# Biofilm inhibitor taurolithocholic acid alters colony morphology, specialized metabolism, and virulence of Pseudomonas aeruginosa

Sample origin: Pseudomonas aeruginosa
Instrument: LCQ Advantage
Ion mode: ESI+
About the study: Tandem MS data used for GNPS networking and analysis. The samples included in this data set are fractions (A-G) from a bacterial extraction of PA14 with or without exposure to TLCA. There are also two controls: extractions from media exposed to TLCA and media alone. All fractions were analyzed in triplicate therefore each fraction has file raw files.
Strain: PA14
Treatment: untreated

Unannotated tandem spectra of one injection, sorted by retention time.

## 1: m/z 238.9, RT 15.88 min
162.9;100 224.8;16 202.9;12 221.2;9 221.9;8
133.7;7 226.7;5 166.8;4

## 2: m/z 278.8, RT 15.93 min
204.6;100 149.0;73 162.6;26 260.7;23 261.7;23
262.4;21 256.0;18 210.9;17 278.8;17 163.3;14
264.3;12 218.7;11 116.3;8 166.7;6 250.9;5
263.6;5

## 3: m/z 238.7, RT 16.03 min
162.8;100 220.7;34 224.2;18 238.9;9 210.8;7
217.8;6

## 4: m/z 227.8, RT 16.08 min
210.7;100 208.8;98 155.9;22 209.7;20 163.5;19
128.9;16 228.1;15 114.2;15 191.1;14 126.8;10
120.9;8 212.6;8 95.0;8 138.9;8 177.8;7
156.8;7 112.8;7 98.7;7 213.7;4

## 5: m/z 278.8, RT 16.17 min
204.6;100 148.9;53 232.1;17 222.5;14 278.9;11
264.4;11 259.6;7 261.2;7 246.5;6

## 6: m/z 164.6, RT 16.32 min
132.7;100 146.0;84 131.9;66 149.6;59 150.6;39
105.0;38 136.9;30 164.7;16 133.7;15 117.7;10

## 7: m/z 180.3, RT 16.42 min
162.8;100 104.9;21 151.8;11 120.7;10 166.4;8
94.7;6 107.0;5

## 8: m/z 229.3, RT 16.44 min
211.0;100 211.6;47 172.9;34 166.6;32 178.9;28
140.6;22 183.9;18 131.0;16 197.2;15

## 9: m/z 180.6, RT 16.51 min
162.7;100 148.5;18 122.8;17 164.0;5 166.5;4

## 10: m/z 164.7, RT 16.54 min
150.7;100 132.8;75 149.4;39 120.8;38 107.4;29
147.3;20 119.5;13 102.0;6 131.4;5 164.6;5

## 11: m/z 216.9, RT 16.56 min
198.8;100 110.6;34 157.0;14 196.7;10 127.4;10
184.8;9 144.0;9 172.6;7 189.0;6 128.4;5
186.7;5 146.7;5 154.7;5 87.3;4

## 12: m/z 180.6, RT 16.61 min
162.8;100 122.9;82 161.6;34 180.7;31 122.2;27
153.2;16 148.9;15 134.6;11 152.5;10 151.5;10
104.8;9 133.2;4

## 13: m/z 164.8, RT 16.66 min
150.6;100 131.5;93 132.7;59 121.8;46 102.4;41
164.5;33 148.7;31 134.8;28 106.9;27 88.9;21
149.7;20 103.6;11 119.7;5

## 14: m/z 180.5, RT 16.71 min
162.8;100 166.7;30 122.9;19 145.3;13 148.7;12
163.6;9 165.5;6 152.9;5

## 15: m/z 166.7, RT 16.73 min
152.6;100 134.8;59 166.6;21 119.8;15 148.8;15
151.5;11 121.2;8 133.5;7 104.9;5

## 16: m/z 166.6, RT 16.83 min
152.6;100 134.8;72 149.0;31 166.6;30 119.7;23
133.1;18 147.8;10 118.7;7 106.9;6 151.5;4
137.9;4

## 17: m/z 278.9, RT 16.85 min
204.5;100 149.0;56 279.1;16 243.5;16 162.8;11
260.3;9 261.0;8 264.7;6 256.9;6 222.8;5
244.1;5

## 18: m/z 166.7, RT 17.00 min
134.7;100 152.7;79 120.1;32 148.8;30 166.7;25
120.9;11 105.0;7 162.9;5 68.9;5 151.9;5

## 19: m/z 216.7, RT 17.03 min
198.8;100 188.5;30 198.1;21 116.5;14 159.8;11
127.6;10 142.8;9 186.4;7 199.4;7 200.0;6
170.4;4

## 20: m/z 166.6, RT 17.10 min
152.5;100 134.7;83 166.7;30 119.9;21 148.8;17
133.6;14 151.2;7 104.8;7 138.6;5

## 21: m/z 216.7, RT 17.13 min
198.8;100 197.8;43 134.6;35 188.2;25 176.7;15
112.7;12 175.0;10 82.6;9 202.7;8

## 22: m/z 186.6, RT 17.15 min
168.9;100 172.9;49 171.6;16 126.8;13 151.2;10
168.2;8 155.0;8 159.8;6 144.9;5

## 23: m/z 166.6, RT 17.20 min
134.7;100 152.4;61 166.7;39 120.3;31 148.4;29
104.9;17 149.0;16 106.8;6 121.0;6 130.7;6

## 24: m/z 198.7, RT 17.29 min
166.6;100 179.7;23 184.6;16 162.8;14 112.2;12
110.7;12 107.0;12 155.9;8 180.8;7 108.8;6
152.6;5 127.4;5

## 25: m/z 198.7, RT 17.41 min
180.9;100 166.7;77 184.7;44 148.5;31 162.8;29
82.8;16 188.7;16 98.8;16 183.5;10 161.6;8
165.7;8 109.6;6 109.0;5

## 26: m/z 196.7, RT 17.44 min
163.7;100 178.8;28 151.1;18 181.3;17 73.0;16
164.8;15 106.6;11 182.5;10 152.1;8 126.8;7

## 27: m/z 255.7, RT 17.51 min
238.8;100 180.8;12 219.0;9 237.0;7 201.0;7
237.9;7 220.1;4

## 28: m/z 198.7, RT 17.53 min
166.7;100 180.9;67 179.8;41 170.1;29 184.8;22
118.6;18 165.8;17 81.2;14 198.4;14 171.4;11
155.0;9 117.0;7 174.8;5

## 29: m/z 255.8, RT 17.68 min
238.7;100 236.9;30 237.8;15 202.0;10 250.8;7
219.2;6 234.7;6 223.3;5 163.0;5

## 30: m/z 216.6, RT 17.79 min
198.9;100 181.0;40 113.3;28 154.9;21 134.0;12
128.9;11 159.6;10 126.8;9 174.0;9 198.1;6
171.1;6 187.9;5

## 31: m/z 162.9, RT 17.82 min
104.9;100 106.7;24 145.1;20 130.3;19 116.8;18
88.9;18 100.8;18 72.9;10 148.4;8 105.9;8
145.9;4

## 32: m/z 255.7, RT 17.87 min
238.7;100 209.6;33 241.6;29 237.2;24 240.2;20
195.0;17 129.0;13 197.0;13 219.7;12 169.2;10
152.8;9 220.8;7 223.7;6 163.7;6 143.7;5
225.0;5

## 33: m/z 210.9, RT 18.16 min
148.9;100 140.4;12 192.9;11 110.9;10 98.8;8
107.3;6 172.5;6 152.8;5

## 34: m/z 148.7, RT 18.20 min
116.7;100 148.5;27 130.7;12 134.7;12 102.7;6

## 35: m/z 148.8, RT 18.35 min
116.6;100 134.6;35 148.6;17 121.1;6 115.3;4

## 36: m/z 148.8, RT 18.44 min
116.6;100 134.5;53 129.9;33 133.0;6 148.7;5

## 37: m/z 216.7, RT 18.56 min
198.7;100 155.0;26 181.4;11 73.2;9 197.9;8
163.0;7 146.8;7 183.6;4

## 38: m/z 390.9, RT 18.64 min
149.0;100 278.8;66 166.8;64 260.4;26 277.7;11
345.0;7 112.7;7 377.0;5

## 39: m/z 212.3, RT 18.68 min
194.8;100 176.6;37 198.2;29 179.4;25 150.1;23
139.6;21 212.0;21 84.7;10 141.6;8 170.3;5

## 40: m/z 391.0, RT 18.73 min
149.0;100 278.8;73 166.8;40 260.3;14 112.7;7
359.2;4

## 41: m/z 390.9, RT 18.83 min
278.7;100 149.0;83 166.8;45 260.6;24 165.8;7
383.1;6 180.9;6 112.6;5 372.3;4

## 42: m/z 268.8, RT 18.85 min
251.0;100 170.0;38 246.6;38 250.2;23 249.6;22
211.8;17 254.6;13 176.8;4

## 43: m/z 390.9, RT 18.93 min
149.0;100 278.8;99 166.8;47 260.3;12 166.2;8
371.9;4

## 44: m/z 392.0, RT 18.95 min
149.0;100 278.7;72 166.7;24 180.9;7 260.7;6
250.5;4

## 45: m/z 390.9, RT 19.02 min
149.0;100 278.8;76 166.7;50 260.6;20 180.9;10
278.1;5

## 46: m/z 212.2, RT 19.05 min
194.8;100 150.0;40 191.0;27 167.6;13 147.7;12
176.8;10 134.9;6 170.9;5

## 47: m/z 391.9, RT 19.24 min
149.0;100 166.8;59 278.8;41 279.8;8 259.9;7
167.7;6 278.0;5 150.0;4

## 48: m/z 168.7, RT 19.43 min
150.8;100 154.6;64 136.7;43 109.0;23 168.4;23
122.7;21 126.5;8 132.8;7 107.6;5

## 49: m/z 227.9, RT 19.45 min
175.0;100 210.8;64 193.0;38 210.0;25 228.1;15
108.7;15 214.5;14 198.0;13 150.9;12 146.6;11
208.8;10 105.1;9 168.4;8 107.1;7 188.7;6
190.9;5 162.8;5 217.3;4 112.2;4 96.8;4
94.9;4

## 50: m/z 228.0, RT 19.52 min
210.8;100 193.0;99 174.9;73 210.0;21 82.9;14
114.8;11 209.2;10 108.9;10 148.1;9 110.9;7
146.8;7 151.2;5 168.7;4 140.7;4

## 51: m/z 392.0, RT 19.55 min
149.0;100 278.7;75 166.7;71 260.3;17 279.8;10
261.7;8 388.6;6 149.9;6 349.3;4

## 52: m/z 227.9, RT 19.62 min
175.0;100 193.0;87 210.9;63 210.2;58 94.9;14
209.1;8 190.9;7 151.2;6 184.9;6 154.8;6
78.9;5 140.7;5 137.0;4

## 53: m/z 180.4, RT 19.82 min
162.8;100 148.8;24 134.7;18 180.3;10 105.0;7
117.9;6 166.8;6 122.9;5

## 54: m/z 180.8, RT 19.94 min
162.8;100 148.7;37 166.3;34 104.9;14 91.0;9
166.9;9 152.6;8 107.0;7 122.9;7 78.8;6
139.1;5 163.5;5

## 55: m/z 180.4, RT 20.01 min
162.7;100 120.9;17 122.9;17 164.6;17 151.7;10
84.8;10 161.8;6 152.9;5

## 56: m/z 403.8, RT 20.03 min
386.7;100 357.7;20 376.0;18 315.8;16 281.0;13
293.8;8 144.3;7 213.0;5 357.1;5 385.2;5
251.7;4 231.0;4 390.0;4 288.2;4 274.3;4

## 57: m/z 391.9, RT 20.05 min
149.1;100 278.7;58 166.7;45 279.8;13 260.2;11
150.1;8 163.0;5 260.9;4

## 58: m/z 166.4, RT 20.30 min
134.7;100 152.6;79 166.6;48 148.8;29 119.9;22
125.6;17 138.7;13 133.6;8 146.9;6 151.4;5

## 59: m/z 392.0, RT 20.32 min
149.1;100 278.7;73 166.8;43 260.6;14 150.2;8
279.7;5 167.9;4

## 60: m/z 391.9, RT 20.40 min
149.0;100 278.8;68 166.8;47 279.8;13 260.6;9
149.9;7

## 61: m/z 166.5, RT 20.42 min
134.8;100 152.7;77 120.0;43 166.7;32 152.0;26
148.9;24 134.1;19 139.1;11 148.0;9 107.2;8
83.0;7 138.2;6 137.0;5 146.9;5

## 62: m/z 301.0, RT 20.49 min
240.1;100 282.8;23 121.0;12 155.9;10 267.5;9
288.2;9 247.2;7 289.0;7 268.6;6 204.8;6
164.9;5

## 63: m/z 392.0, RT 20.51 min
149.0;100 278.8;63 166.8;50 260.4;12 112.8;6
150.0;6 278.2;5
